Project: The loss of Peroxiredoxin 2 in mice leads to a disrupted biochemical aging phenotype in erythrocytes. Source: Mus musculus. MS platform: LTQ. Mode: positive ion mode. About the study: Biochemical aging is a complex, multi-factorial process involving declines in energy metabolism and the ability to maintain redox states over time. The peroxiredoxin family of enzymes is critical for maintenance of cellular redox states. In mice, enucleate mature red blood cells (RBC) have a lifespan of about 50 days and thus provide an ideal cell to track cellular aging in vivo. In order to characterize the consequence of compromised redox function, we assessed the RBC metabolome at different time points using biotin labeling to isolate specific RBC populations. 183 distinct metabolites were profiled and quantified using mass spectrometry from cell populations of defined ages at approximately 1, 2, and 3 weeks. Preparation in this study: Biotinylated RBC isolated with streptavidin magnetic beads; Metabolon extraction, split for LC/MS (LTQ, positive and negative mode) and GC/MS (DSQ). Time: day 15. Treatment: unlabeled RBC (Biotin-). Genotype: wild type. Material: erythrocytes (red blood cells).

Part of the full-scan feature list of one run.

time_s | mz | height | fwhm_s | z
331 | 788.3 | 2.6e4 | 7 | -
331 | 761.1 | 2.6e4 | 5 | -
331 | 904.1 | 2.5e4 | 7 | -
331 | 253.3 | 1.8e4 | 3 | -
331 | 892.3 | 1.8e4 | 4 | -
331 | 289.3 | 1.7e4 | 7 | -
331 | 149.1 | 1.1e4 | 3 | -
332 | 840.7 | 5.4e4 | 3 | -
332 | 800.9 | 2.9e4 | 5 | -
332 | 802.8 | 2.8e4 | 7 | -
332 | 861.0 | 1.2e4 | 4 | -
332 | 639.3 | 3.8e4 | 3 | -
332 | 600.5 | 3.5e4 | 4 | -
332 | 605.5 | 3.3e4 | 5 | -
332 | 688.4 | 3.1e4 | 2 | -
332 | 490.3 | 3.1e4 | 11 | -
332 | 460.3 | 2.1e4 | 4 | -
332 | 707.8 | 2.1e4 | 5 | -
332 | 876.9 | 2.0e4 | 4 | -
332 | 575.6 | 1.9e4 | 4 | -
332 | 218.2 | 1.2e4 | 12 | -
332 | 857.9 | 7.6e4 | 1 | -
332 | 856.6 | 6.9e4 | 3 | -
332 | 648.4 | 5.9e4 | 3 | 1
332 | 809.7 | 5.6e4 | 4 | -
332 | 753.4 | 5.5e4 | 4 | 1
332 | 594.5 | 4.6e4 | 2 | -
332 | 764.3 | 4.5e4 | 2 | -
332 | 467.3 | 4.4e4 | 4 | -
332 | 880.6 | 4.2e4 | 3 | 1
332 | 851.4 | 4.1e4 | 5 | -
332 | 634.3 | 3.8e4 | 2 | -
332 | 478.9 | 3.5e4 | 3 | -
332 | 780.5 | 3.3e4 | 7 | -
332 | 334.3 | 3.0e4 | 4 | -
332 | 898.7 | 3.0e4 | 5 | -
332 | 601.6 | 2.3e4 | 2 | -
332 | 191.2 | 2.2e4 | 7 | -
332 | 514.3 | 2.2e4 | 3 | -
332 | 592.3 | 1.5e4 | 4 | -
